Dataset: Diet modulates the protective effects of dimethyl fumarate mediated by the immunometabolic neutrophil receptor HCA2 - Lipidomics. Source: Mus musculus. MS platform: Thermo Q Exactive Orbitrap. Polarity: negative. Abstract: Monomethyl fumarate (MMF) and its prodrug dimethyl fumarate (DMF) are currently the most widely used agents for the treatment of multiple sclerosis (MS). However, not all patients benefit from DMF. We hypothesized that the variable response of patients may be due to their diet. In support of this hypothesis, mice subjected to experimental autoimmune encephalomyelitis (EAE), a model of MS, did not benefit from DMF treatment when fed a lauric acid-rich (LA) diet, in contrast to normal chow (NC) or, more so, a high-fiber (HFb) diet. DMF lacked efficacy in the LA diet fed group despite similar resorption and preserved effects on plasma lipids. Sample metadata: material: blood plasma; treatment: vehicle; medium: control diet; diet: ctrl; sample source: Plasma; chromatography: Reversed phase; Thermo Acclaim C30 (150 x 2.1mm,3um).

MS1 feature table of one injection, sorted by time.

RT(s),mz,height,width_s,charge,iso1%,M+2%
735,547.9595,4.0e4,11,-,-,-
735,602.9159,4.0e4,11,-,-,-
735,1025.5621,3.8e4,8,-,-,-
735,452.9243,3.6e4,13,-,-,-
735,952.5870,3.6e4,8,-,-,-
735,1093.5495,3.5e4,8,-,-,-
735,884.5997,3.4e4,8,-,-,-
738,854.5562,1.4e5,13,1,45,-
738,922.5440,8.8e4,10,-,-,-
738,934.6176,5.6e4,26,-,-,-
738,990.5346,5.1e4,22,-,-,-
738,1065.5024,4.7e4,8,-,-,-
738,888.5811,4.5e4,10,-,-,-
738,1106.4731,4.3e4,8,-,-,-
738,746.5753,3.7e4,11,-,-,-
738,990.4812,3.4e4,8,-,-,-
740,738.5115,2.0e5,13,1,44,-
740,956.6784,1.6e5,13,1,74,-
743,726.5471,2.7e5,20,1,48,-
743,1184.5487,2.2e5,23,1,65,-
743,1044.5771,1.4e5,23,1,57,-
743,1038.5419,8.3e4,17,-,-,-
743,1320.5229,8.3e4,25,1,62,-
743,344.9990,5.5e4,51,-,-,-
743,1174.5199,4.5e4,20,-,-,-
743,300.0057,3.9e4,37,-,-,-
743,409.3122,3.8e4,36,-,-,-
743,1133.5472,3.5e4,17,-,-,-
746,1048.5731,6.7e5,23,1,53,-
746,954.5100,4.8e5,16,1,57,19
746,1549.3813,4.3e5,12,1,61,-
746,908.6032,4.3e5,18,1,51,20
746,293.1763,4.0e5,16,1,15,-
746,2280.4943,3.9e5,12,1,116,84
746,780.5943,3.8e5,16,1,56,-
746,1514.8849,3.5e5,10,2,168,-
746,866.6314,3.4e5,34,1,56,-
746,834.5727,2.9e5,18,1,46,-
746,870.6701,2.8e5,10,-,-,-
746,1684.8556,2.7e5,17,1,113,46
746,1022.4983,2.6e5,16,1,52,-
746,746.5500,2.5e5,12,1,36,-
746,1583.8748,2.4e5,12,-,-,-
746,976.5904,2.2e5,20,1,53,19
746,1550.1532,2.1e5,13,1,96,-
746,2348.4816,2.1e5,12,1,129,89
746,822.6046,1.9e5,17,1,68,-
746,1163.7536,1.8e5,10,-,-,-
746,764.5284,1.8e5,13,-,-,-
746,824.6652,1.8e5,10,-,-,-
746,982.6934,1.6e5,13,-,-,-
746,1482.0909,1.5e5,12,-,-,-
746,2416.4621,1.5e5,10,1,104,79
746,1644.2257,1.5e5,12,1,107,54
746,1562.8974,1.4e5,16,1,91,-
746,1522.9035,1.3e5,13,1,95,-
746,315.0421,1.3e5,65,-,-,-
746,1619.1464,1.3e5,10,-,-,-
746,1090.4838,1.2e5,16,1,72,-
746,902.5650,1.2e5,18,1,47,-
746,835.5272,1.1e5,18,-,-,-
746,1712.2147,1.1e5,12,1,117,58
746,1651.3640,1.1e5,12,-,-,-
746,861.5993,1.1e5,20,-,-,-
746,2277.4995,1.1e5,10,-,-,-
746,808.5065,1.0e5,12,-,-,-
746,370.2251,9.9e4,12,-,-,-
746,1780.2016,9.4e4,12,-,-,-
746,339.2005,9.3e4,51,-,-,-
746,1630.8794,8.7e4,12,1,80,-
746,1984.1706,8.5e4,14,1,55,-
746,311.1692,8.4e4,38,-,-,-
746,370.4757,8.4e4,12,-,-,-
746,870.5516,8.2e4,18,1,58,-
746,888.6352,8.2e4,16,-,-,-
746,756.5577,8.0e4,13,-,-,-
746,1950.1919,7.7e4,14,-,-,-
746,862.5543,7.6e4,21,-,-,-
746,970.5524,7.5e4,20,-,-,-
746,899.4259,6.7e4,12,-,-,-
746,1158.4706,6.6e4,13,-,-,-
746,2266.4864,6.1e4,17,1,110,101
746,1850.1819,6.0e4,17,-,-,-
746,1538.8547,5.6e4,14,-,-,-
746,1065.5622,5.4e4,20,-,-,-
746,1683.2453,4.8e4,12,-,-,-
746,1590.1706,4.1e4,21,-,-,-
746,896.6390,3.8e4,26,-,-,-
750,950.6144,4.1e5,20,1,68,23
750,1116.5602,3.6e5,23,1,61,-
750,780.5582,2.9e5,20,1,64,-
750,1583.3749,2.6e5,12,1,61,-
750,1018.6037,2.1e5,20,1,58,-
750,1480.6982,2.0e5,12,1,79,-
750,848.5835,1.5e5,12,-,-,-
750,1617.3692,1.4e5,12,-,-,-
750,378.1540,1.3e5,29,-,-,-
750,1752.8462,1.0e5,16,1,91,-
750,1112.5640,8.7e4,23,1,51,-
750,1154.5792,8.3e4,20,1,58,-
